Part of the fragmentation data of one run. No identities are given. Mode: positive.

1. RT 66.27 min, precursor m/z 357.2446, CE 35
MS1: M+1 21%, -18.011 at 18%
dominant: 339.3119 | minor: 321.2963 / 338.6779 | trace: 133.0313 / 179.1293 / 199.0368 / 227.2526 / 243.0655 / 257.2322 / 308.2314 / 313.2286 / 316.1675 / 323.2555 / 331.1711

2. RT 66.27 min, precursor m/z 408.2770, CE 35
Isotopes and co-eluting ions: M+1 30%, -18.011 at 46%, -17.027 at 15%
dominant: 163.1163 / 358.4098 / 373.3621 / 391.4006 | major: 213.2312 / 251.2130 / 303.2318 / 367.2017 / 380.3634 / 384.6681 | minor: 302.0570 / 326.8426 / 345.7752 / 349.9730

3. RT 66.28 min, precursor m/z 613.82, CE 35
dominant: 441.2876 / 450.3033 | major: 353.1091 / 572.9373 | minor: 499.2360 / 596.3438

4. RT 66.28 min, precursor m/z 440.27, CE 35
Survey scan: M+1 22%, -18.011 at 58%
dominant: 422.3874 | major: 405.0912 | minor: 127.1225 / 244.8313 / 271.2930 / 279.2369 / 344.0639 / 372.9588 / 387.0909 / 390.9670 / 393.7072 / 404.4465 / 421.2568 / 423.2024

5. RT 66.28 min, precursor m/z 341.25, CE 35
dominant: 323.2916 | trace: 161.0024 / 187.0952 / 209.1160 / 221.2671 / 231.2879 / 235.0176 / 245.2998 / 283.0827 / 299.2914 / 305.2383 / 324.2384 / 325.1576 / 332.1617

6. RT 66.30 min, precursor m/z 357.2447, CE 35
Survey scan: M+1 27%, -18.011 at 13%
dominant: 339.3733 | minor: 321.3680 / 338.7014 | trace: 189.1093 / 211.2315 / 225.0071 / 233.1186 / 241.2879 / 245.2557 / 263.2667 / 311.1454 / 346.1881

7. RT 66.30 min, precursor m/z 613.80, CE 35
dominant: 595.3422 / 604.9350 | major: 309.1980 / 355.2211 / 514.3607 | minor: 400.9601 / 447.6599 / 498.4355 / 525.4904 / 547.2377 / 552.3622 / 569.0544 / 596.0637 / 596.7729

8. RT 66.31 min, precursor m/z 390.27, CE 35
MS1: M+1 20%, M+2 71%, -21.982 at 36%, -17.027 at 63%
dominant: 341.3291 / 355.2288 | major: 373.1411 | minor: 175.1682 / 197.1596 / 201.0604 / 235.2947 / 241.2049 / 265.2849 / 312.8769 / 327.1704 / 340.6851 / 358.6955 / 359.3105

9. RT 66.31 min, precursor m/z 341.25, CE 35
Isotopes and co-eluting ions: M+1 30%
dominant: 323.2748 | minor: 305.2069 | trace: 121.1367 / 148.9140 / 159.1086 / 209.1969 / 211.0304 / 217.0580 / 235.0263 / 245.1084 / 283.1412 / 292.1173 / 313.1360 / 324.2233

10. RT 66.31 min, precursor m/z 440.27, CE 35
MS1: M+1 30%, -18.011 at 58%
dominant: 405.0457 / 422.0807 / 432.4255 | major: 338.0685 / 345.0966 / 357.3496 / 367.2564 / 387.1163 | minor: 173.2189 / 251.3004 / 269.1870 / 318.1006 / 339.3162 / 366.4089

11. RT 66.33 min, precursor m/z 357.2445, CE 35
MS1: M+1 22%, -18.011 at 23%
dominant: 339.2946 | minor: 213.1794 / 321.2367 | trace: 175.2233 / 184.8874 / 255.2830 / 310.9840 / 315.7540

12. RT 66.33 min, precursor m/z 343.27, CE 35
dominant: 325.2428 | trace: 204.9633 / 228.9008 / 252.8376 / 269.3061 / 294.1075 / 307.2447 / 326.0933

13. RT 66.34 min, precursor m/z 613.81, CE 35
dominant: 430.9506 / 541.0970 / 599.1752 | major: 395.0716 / 416.2119 / 482.1788 / 506.1512 / 515.0585 / 539.4854 / 558.3831 / 581.5513

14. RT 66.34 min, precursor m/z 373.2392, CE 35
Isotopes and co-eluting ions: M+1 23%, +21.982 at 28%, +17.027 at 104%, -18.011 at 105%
dominant: 355.2503 | minor: 184.9929 / 229.0903 / 231.1852 / 264.8665 / 271.2852 / 283.0668 / 295.2787 / 324.0074 / 329.2920 / 337.2529 / 339.3147 | trace: 281.1630 / 327.1995

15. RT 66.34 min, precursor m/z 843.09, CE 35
dominant: 702.6230 / 824.5832 | major: 429.7549

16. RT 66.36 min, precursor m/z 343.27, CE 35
dominant: 325.2679 | minor: 325.9663 | trace: 136.9381 / 229.1462 / 241.0640 / 247.2277 / 251.1917 / 255.1932 / 294.3036 / 297.3109 / 299.2536 / 307.1951 / 315.3883

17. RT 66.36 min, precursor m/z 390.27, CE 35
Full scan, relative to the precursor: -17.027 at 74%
dominant: 341.2537 | major: 355.2880 / 359.1091 / 372.1862 / 373.1819 | minor: 238.9242 / 254.9870 / 327.1797 / 342.2501 / 349.2476 | trace: 121.0630 / 241.1184 / 314.7229 / 344.9255

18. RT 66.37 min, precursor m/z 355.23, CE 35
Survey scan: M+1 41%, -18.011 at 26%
dominant: 337.2946 | major: 313.9639 | minor: 226.9536 / 243.2521 / 250.8878 / 253.2669 / 261.2975 / 295.3055 / 327.3119 | trace: 163.0224 / 171.1472 / 174.9647 / 204.9827 / 291.0455

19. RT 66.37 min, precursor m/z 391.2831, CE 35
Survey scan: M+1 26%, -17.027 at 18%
dominant: 148.9433 / 343.0749 / 374.3658 | major: 150.0374 / 166.9355 / 261.7332 / 280.3434 / 356.3805 / 357.1981 | minor: 141.0233 / 195.0294 / 278.9511 / 360.9406 / 375.2986

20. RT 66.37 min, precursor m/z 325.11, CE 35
dominant: 268.1392 | major: 269.2488 | minor: 288.9948 / 307.2019 | trace: 171.0446 / 212.1516 / 213.0731 / 237.0955 / 253.1537 / 258.9250 / 265.1283 / 271.0989 / 281.1084

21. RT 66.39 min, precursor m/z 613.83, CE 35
dominant: 425.9390 | major: 443.0745 | minor: 458.1591

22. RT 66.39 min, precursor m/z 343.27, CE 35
dominant: 325.3240 | minor: 255.1210 | trace: 169.0610 / 184.8889 / 193.1464 / 213.2040 / 243.1025 / 289.1653 / 298.8880 / 320.1785

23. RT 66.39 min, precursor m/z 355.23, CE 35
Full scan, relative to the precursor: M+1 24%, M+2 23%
dominant: 337.1867 | major: 313.9192 | trace: 146.8869 / 165.0352 / 188.9689 / 210.9873 / 225.1387 / 251.9290 / 264.1548 / 280.0696 / 295.2925 / 311.1848 / 331.8842 / 337.8646

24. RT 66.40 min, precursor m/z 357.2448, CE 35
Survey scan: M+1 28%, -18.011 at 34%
dominant: 341.3145 | major: 323.3716 | minor: 251.0116 / 296.0482 / 313.2623 / 345.3437 | trace: 136.8537 / 142.9833 / 194.8434 / 247.2079 / 265.3033 / 296.6748 / 324.2754 / 342.3082

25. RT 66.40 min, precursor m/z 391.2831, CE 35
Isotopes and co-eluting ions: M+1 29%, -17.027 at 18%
dominant: 167.0185 / 374.0148 / 374.7215 | major: 120.9254 / 149.0293 / 150.0500 / 280.1258 / 343.2043 | minor: 163.1723 / 175.1409 / 215.0804 / 268.9962 / 357.1503 / 364.2639

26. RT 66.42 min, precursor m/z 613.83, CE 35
dominant: 447.2835 | major: 333.1279 / 395.4772 / 431.0501 / 513.9918 / 568.0832 | minor: 169.9727 / 365.2456

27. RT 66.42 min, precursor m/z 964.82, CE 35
dominant: 668.8280 / 789.9001 / 883.9720 | major: 880.6914

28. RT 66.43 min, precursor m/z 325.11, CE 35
dominant: 268.1804 | major: 269.2510 | minor: 212.1283 / 307.1809 | trace: 213.0602 / 288.9678

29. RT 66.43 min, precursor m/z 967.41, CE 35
dominant: 592.1811 / 839.9131

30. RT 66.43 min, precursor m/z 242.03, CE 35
dominant: 200.9080 | minor: 221.8666 / 223.9985 | trace: 171.0574 / 180.1416 / 185.1414 / 195.1543 / 196.2460 / 214.2542

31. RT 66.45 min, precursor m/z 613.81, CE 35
dominant: 596.0312 | major: 508.2113 / 568.1678 / 578.0518 / 578.9313 / 589.8038 | minor: 477.0922 / 533.4799 / 567.2245

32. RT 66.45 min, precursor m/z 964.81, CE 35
dominant: 679.5590 / 911.5603 | major: 325.9335

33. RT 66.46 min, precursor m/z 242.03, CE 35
dominant: 200.8177 / 224.1009 | major: 221.0748 / 223.1738 | minor: 196.1309 / 206.2184 | trace: 106.9264 / 140.1771 / 159.0538 / 172.0868

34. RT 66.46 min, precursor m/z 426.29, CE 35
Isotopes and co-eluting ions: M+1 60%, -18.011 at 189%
dominant: 153.0605 / 263.3153 / 371.2354 / 407.9513 | major: 130.9966 / 333.0732 / 335.9722 / 380.0138 / 390.8801 / 395.2497

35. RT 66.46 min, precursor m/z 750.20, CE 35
dominant: 651.3382 / 689.4472 / 731.2365

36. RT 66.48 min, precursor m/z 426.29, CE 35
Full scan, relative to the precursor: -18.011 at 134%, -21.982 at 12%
dominant: 408.3654 | major: 336.1533 / 366.3345 / 384.8007 / 391.1635 / 409.3190 / 415.7121 | minor: 186.1275 / 265.1052 / 270.2156 / 326.3301 / 332.3162 / 369.3078 / 377.3801

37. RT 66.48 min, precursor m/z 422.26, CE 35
dominant: 240.7234 / 278.8653 / 297.2337 / 351.4114 / 391.3086 / 404.1041 / 405.2208 | major: 135.9637 / 253.0516 / 256.9598 / 266.8761 / 292.0359 / 303.1076 / 372.9001

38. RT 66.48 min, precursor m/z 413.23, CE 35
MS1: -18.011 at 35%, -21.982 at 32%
dominant: 395.4164 | major: 283.2610 / 325.3239 / 394.7461 | minor: 227.1732 / 281.9861 / 297.2533 / 299.2206 / 301.3323 / 311.1698 / 327.2661 / 339.2785 / 377.2481 / 381.1726

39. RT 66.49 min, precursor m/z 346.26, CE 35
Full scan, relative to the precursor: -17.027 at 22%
dominant: 328.3374 | major: 279.1737 | minor: 122.9985 / 183.1277 / 193.2049 / 228.0186 / 235.2725 / 241.0185 / 251.0909 / 297.1699 / 311.1855 / 315.0912 / 329.1621 / 337.2377

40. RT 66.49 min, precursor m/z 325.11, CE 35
dominant: 268.2111 / 269.2591 | major: 307.1967 | minor: 271.1591 / 289.2097 / 308.1494 | trace: 124.9705 / 138.9961 / 180.9063 / 241.0318 / 252.0976 / 253.1629 / 254.1239 / 309.0976

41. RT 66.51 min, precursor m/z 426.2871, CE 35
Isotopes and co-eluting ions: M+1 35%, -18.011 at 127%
dominant: 269.0417 / 312.3492 / 370.1532 / 398.3236 | major: 162.8218 / 171.1904 / 202.9642 / 237.2595 / 274.0344 / 408.2300 / 409.3914 | minor: 339.4016

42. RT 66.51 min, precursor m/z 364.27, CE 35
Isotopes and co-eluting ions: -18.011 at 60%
dominant: 285.3503 / 345.9214 | major: 267.2502 / 273.2431 / 346.7336 | minor: 153.1281 / 234.2116 / 305.1411 / 314.8260 / 319.9992 / 347.3766 / 349.3444

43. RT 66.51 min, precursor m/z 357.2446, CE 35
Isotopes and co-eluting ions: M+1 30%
dominant: 341.2559 | minor: 323.3675 | trace: 191.0122 / 209.0581 / 214.2252 / 247.2519 / 251.1691 / 265.3138 / 297.1142 / 305.1281 / 315.3062 / 327.2025 / 328.0199 / 329.3038

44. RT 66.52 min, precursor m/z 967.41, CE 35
dominant: 958.8420

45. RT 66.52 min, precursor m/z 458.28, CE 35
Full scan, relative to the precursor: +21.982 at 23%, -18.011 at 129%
dominant: 395.1505 / 412.2664 / 440.2688 | major: 226.9579 / 391.1382 / 409.3268 | minor: 235.1025 / 245.1322 / 282.9584 / 315.2350 / 422.2792 / 423.3929 / 441.3459 / 446.8374

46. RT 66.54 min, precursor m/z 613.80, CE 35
dominant: 345.0140 | major: 279.3017 / 524.1570 / 576.9617 | minor: 570.3038

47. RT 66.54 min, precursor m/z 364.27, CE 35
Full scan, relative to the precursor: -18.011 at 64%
dominant: 346.1247 / 347.0650 | minor: 140.9258 / 179.1049 / 217.2604 / 227.2575 / 237.1414 / 267.2994 / 269.0716 / 274.9545 / 277.8242 / 305.2544 / 333.1290 / 361.9267

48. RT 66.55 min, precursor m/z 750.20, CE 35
dominant: 649.2739 / 726.5996 | major: 489.1171 / 680.3570 / 690.6891 | minor: 498.4063 / 651.5751 / 729.8435

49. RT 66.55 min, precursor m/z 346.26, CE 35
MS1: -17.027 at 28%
dominant: 287.3506 / 310.3457 / 328.2013 | major: 183.1519 / 207.2086 / 256.2318 / 257.1266 / 315.3773 / 329.1933 | minor: 159.0887 / 186.8515 / 279.2672 / 290.1645 / 337.8226

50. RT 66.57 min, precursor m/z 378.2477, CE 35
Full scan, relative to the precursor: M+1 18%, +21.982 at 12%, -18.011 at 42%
dominant: 342.8303 / 360.3166 / 361.2487 | major: 136.9313 / 221.1962 / 328.7671 | minor: 134.8636 / 144.9207 / 161.0614 / 171.1375 / 177.0494 / 182.9209 / 263.2960 / 314.8799

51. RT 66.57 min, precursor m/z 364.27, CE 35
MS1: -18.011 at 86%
dominant: 277.3454 / 346.2481 | major: 163.2137 / 274.2335 / 295.3045 / 305.2368 / 315.1669 / 328.8356 / 347.1862 | minor: 203.0957 / 231.0249 / 262.1262 / 268.2750 / 337.3323

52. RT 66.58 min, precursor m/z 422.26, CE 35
dominant: 279.2445 / 297.3258 / 337.2721 | major: 147.1371 / 157.9661 / 161.0973 / 252.9396 / 267.0680 / 268.8628 / 271.3235 / 339.0896 / 373.1524 / 387.0337 | minor: 340.1541

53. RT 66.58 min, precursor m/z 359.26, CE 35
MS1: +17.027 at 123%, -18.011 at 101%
dominant: 341.3102 | minor: 323.1752 / 340.6618 | trace: 187.1819 / 214.1952 / 247.0182 / 265.2562 / 269.2825 / 273.2769 / 299.0848 / 305.2576 / 308.9322 / 342.3239 / 350.7600

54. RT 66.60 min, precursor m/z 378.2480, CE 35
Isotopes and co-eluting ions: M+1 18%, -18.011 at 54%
dominant: 343.0670 / 346.8923 / 361.0060 | major: 133.0316 / 153.1656 / 156.8835 / 224.8360 / 342.4128 / 360.0888 | minor: 170.8576 / 190.9456 / 276.1224 / 293.2846 / 337.2108

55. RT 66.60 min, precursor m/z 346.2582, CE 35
dominant: 328.3596 | major: 275.3435 | minor: 110.9273 / 193.2171 / 217.0575 / 227.1088 / 243.3013 / 247.0759 / 283.0638 / 287.0992 / 293.3652 / 301.1766 / 315.0795 / 329.2750

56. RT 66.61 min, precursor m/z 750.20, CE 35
dominant: 700.4845

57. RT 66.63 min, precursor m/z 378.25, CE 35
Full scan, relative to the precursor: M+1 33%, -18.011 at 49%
dominant: 360.1050 / 361.1848 | major: 138.9995 / 144.8477 / 329.2797 / 343.2865 | minor: 149.0244 / 157.1213 / 159.1944 / 160.9352 / 192.9972 / 211.2199 / 309.1144 / 319.2186

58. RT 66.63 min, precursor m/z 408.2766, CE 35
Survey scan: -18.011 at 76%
dominant: 318.0543 / 391.4133 | major: 245.0590 / 271.0650 / 286.0638 / 390.2271 | minor: 177.1523 / 251.1262 / 345.3920 / 359.2611 / 363.9790 / 372.3903

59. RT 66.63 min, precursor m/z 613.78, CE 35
dominant: 605.2175 | major: 387.1945 / 577.2630 / 583.7689 / 608.6605 | minor: 327.1637 / 359.1739 / 385.0957 / 498.4536 / 595.0023 / 596.6970

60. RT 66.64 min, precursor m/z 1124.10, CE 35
dominant: 475.5139 / 729.9062

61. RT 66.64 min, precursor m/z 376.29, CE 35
dominant: 358.3039 / 359.2063 | major: 341.1042 / 345.1659 | minor: 132.9759 / 197.1487 / 204.8515 / 227.0533 / 254.8763 / 257.2474 / 291.1277 / 293.0602 / 327.2048 / 331.1356

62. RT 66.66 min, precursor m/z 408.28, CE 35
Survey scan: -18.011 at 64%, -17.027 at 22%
dominant: 371.6980 / 390.7137 | major: 302.9247 / 389.9292 / 398.7289 | minor: 169.2021 / 279.7564 / 296.9808

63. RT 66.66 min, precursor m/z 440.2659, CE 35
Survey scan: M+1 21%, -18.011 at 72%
dominant: 422.3432 | major: 350.2076 / 353.2833 / 423.1400 | minor: 139.1571 / 225.1575 / 280.8844 / 289.3012 / 395.3859 / 405.1224 | trace: 320.2785 / 368.8612

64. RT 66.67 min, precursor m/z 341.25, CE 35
dominant: 323.2734 | trace: 135.0065 / 149.1617 / 182.9845 / 208.8726 / 217.1559 / 239.2753 / 263.2796 / 285.0474 / 295.3141 / 297.1650 / 305.2267 / 313.1111 / 318.1253

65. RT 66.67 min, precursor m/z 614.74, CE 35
dominant: 566.3937 / 596.2635 | major: 366.2219 / 368.3074 / 453.3477 / 460.4835 / 487.2019 / 508.4094 / 523.9461 / 527.1606 / 544.9890 / 565.1771 / 577.8498 / 585.6071

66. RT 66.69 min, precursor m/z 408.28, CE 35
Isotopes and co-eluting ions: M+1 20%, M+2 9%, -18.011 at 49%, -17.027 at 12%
dominant: 354.3878 / 390.4328 / 391.3456 | major: 193.1690 / 329.2625 / 355.3504 / 372.7531 | minor: 255.0602 / 263.2771 / 268.9391 / 323.3824 / 359.3333 / 360.0367

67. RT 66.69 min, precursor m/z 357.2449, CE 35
dominant: 339.3217 | trace: 195.1123 / 213.0041 / 245.1934 / 311.2588 / 321.2994 / 340.0760

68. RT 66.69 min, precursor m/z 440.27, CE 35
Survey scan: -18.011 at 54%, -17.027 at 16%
dominant: 387.1458 | major: 230.8028 / 247.2957 / 404.6840 / 419.0546 / 421.9308 / 423.0348 / 423.8388 | minor: 175.1658 / 399.2553 / 400.2212

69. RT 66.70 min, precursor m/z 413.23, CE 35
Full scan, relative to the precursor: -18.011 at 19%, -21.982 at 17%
dominant: 395.2311 | minor: 221.2053 / 240.1947 / 251.1481 / 265.2401 / 283.2830 / 285.3500 / 299.2310 / 310.9262 / 313.2903 / 319.3069 / 339.1948 / 352.2295 / 353.3808

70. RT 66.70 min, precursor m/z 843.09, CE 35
dominant: 497.2422 / 807.5919

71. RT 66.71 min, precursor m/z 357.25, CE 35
dominant: 339.3438 | trace: 153.0224 / 189.0612 / 255.2525 / 263.1937 / 269.1552 / 297.1668 / 340.2835

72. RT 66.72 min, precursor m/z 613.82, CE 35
dominant: 397.1392 / 569.1675 / 595.4754 | major: 287.9468 / 431.9146 / 533.4970

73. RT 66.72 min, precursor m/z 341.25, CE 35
dominant: 323.2742 | trace: 135.0676 / 146.8195 / 163.2108 / 177.0262 / 178.9142 / 197.2034 / 231.1707 / 241.0705 / 267.1416 / 272.0060 / 294.7895 / 297.2709 / 305.3733

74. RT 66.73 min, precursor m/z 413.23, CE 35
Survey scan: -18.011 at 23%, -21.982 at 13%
dominant: 395.4278 | major: 325.3586 / 394.7253 | minor: 235.1223 / 249.2328 / 255.0780 / 257.0205 / 268.2792 / 283.1694 / 285.1368 / 319.2852 / 367.0804 / 377.3329 / 381.4607

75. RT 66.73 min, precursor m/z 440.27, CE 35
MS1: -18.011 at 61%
dominant: 422.3136 | major: 279.3086 / 295.3146 / 386.8972 / 391.1284 / 397.3760 / 398.3652 | minor: 149.0747 / 173.1142 / 231.1862 / 381.3902 / 399.0804 / 404.4976 / 405.4195

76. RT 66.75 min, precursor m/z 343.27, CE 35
dominant: 325.2646 | minor: 193.0461 / 287.2415 / 326.3273 | trace: 177.1484 / 229.1375 / 239.0416 / 240.2584 / 283.0119 / 301.0823 / 307.2959

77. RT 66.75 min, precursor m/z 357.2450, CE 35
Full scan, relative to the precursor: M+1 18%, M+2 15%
dominant: 339.3106 | minor: 223.0321 / 321.2861 | trace: 162.9375 / 209.0973 / 270.3293 / 297.1282 / 307.9902 / 348.0555 / 349.7336

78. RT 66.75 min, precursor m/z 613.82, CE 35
dominant: 288.3214 / 311.1289 / 338.0444 / 553.0886 / 581.4095 / 595.5139 | major: 395.3304 / 443.3268 / 450.9822 / 505.7552 / 513.1349 / 515.3195 / 565.2169 / 577.7499

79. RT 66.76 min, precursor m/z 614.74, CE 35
dominant: 557.9725 / 568.8511 / 597.1084 | major: 481.9598 / 515.8238 / 526.4251 / 567.6720 / 579.2986 | minor: 309.3707 / 314.1789 / 501.4628 / 537.1852 / 552.4559 / 560.0433

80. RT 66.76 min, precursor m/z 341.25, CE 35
dominant: 323.3348 | trace: 135.0412 / 161.0083 / 175.0345 / 177.0049 / 217.2208 / 225.1080 / 269.1212 / 277.2037 / 281.1565 / 295.1902 / 300.0605 / 305.2001 / 318.8863

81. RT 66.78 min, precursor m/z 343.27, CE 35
dominant: 325.2360 | minor: 211.0536 | trace: 165.0778 / 223.2339 / 245.2581 / 289.8740

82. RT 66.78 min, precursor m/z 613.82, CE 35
dominant: 388.0610 / 408.7304 / 498.2360 / 558.3795 | major: 265.0733 / 415.4443 / 508.8304 / 547.8885 / 553.3143 / 555.2720 / 565.3879 / 567.1983 / 575.4725 / 577.3549

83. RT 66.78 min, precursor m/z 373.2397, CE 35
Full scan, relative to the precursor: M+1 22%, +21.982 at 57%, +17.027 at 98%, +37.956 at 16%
dominant: 354.9656 | minor: 213.8936 / 225.0954 / 265.2902 / 273.1782 / 279.2211 / 299.1967 / 324.1950 / 337.3414 / 356.3145 | trace: 133.0205 / 237.2417 / 315.0840 / 332.0615

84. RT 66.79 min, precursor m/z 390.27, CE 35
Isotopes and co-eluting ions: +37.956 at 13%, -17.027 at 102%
dominant: 341.3099 / 355.1471 | major: 359.0712 | minor: 271.0304 / 311.2371 / 337.4028 / 359.7920 / 373.3919 | trace: 151.2002 / 188.0394 / 211.1841 / 305.1089 / 336.4126 / 346.0087

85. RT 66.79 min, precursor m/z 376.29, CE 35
dominant: 327.0103 / 341.3422 / 359.1627 | major: 358.3041 | minor: 164.8880 / 169.0677 / 182.9347 / 191.1680 / 209.9949 / 223.2611 / 233.2849 / 239.0266 / 273.9081 / 345.1470

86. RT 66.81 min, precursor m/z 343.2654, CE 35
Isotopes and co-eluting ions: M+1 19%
dominant: 325.2410 | minor: 307.3340 | trace: 126.9252 / 143.0391 / 159.0324 / 193.1794 / 228.8544 / 255.2470 / 256.0876 / 268.9844 / 294.3114 / 334.1904

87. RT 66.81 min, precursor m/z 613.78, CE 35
dominant: 468.3014 / 567.9752 / 582.4223 | major: 353.7697 / 425.2885 / 550.6287 | minor: 167.8082

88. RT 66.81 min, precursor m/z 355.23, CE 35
dominant: 337.2422 | major: 313.7539 | minor: 295.1750 / 327.1121 | trace: 161.1405 / 185.1294 / 215.1011 / 227.1497 / 239.3035 / 261.2612 / 281.2266 / 308.9111 / 319.2140 / 331.3718

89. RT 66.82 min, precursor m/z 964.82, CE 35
dominant: 873.6681 | major: 732.0325 | minor: 903.1353

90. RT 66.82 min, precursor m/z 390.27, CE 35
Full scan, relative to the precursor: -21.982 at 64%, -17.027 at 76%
dominant: 341.2922 / 355.2028 | minor: 245.0374 / 252.0582 / 273.2701 / 279.2527 / 329.8638 / 354.0756 / 359.0142 / 363.1205 / 372.0901 / 373.0976 | trace: 163.0039 / 260.2321

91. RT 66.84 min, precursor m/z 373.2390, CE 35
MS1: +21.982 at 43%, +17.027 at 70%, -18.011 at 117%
dominant: 355.1772 | major: 274.2296 / 313.1982 | minor: 220.0925 / 243.1580 / 259.1498 / 283.3107 / 345.3496 / 351.6718 / 356.3833 / 363.2067 | trace: 159.8268 / 160.9416 / 339.2920

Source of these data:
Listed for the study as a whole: food metagenome, blank sample
Acquired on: LTQ-FT (Thermo Fisher Scientific)
This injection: food: Lactic acid bacteria beverages; organism: food metagenome
Title: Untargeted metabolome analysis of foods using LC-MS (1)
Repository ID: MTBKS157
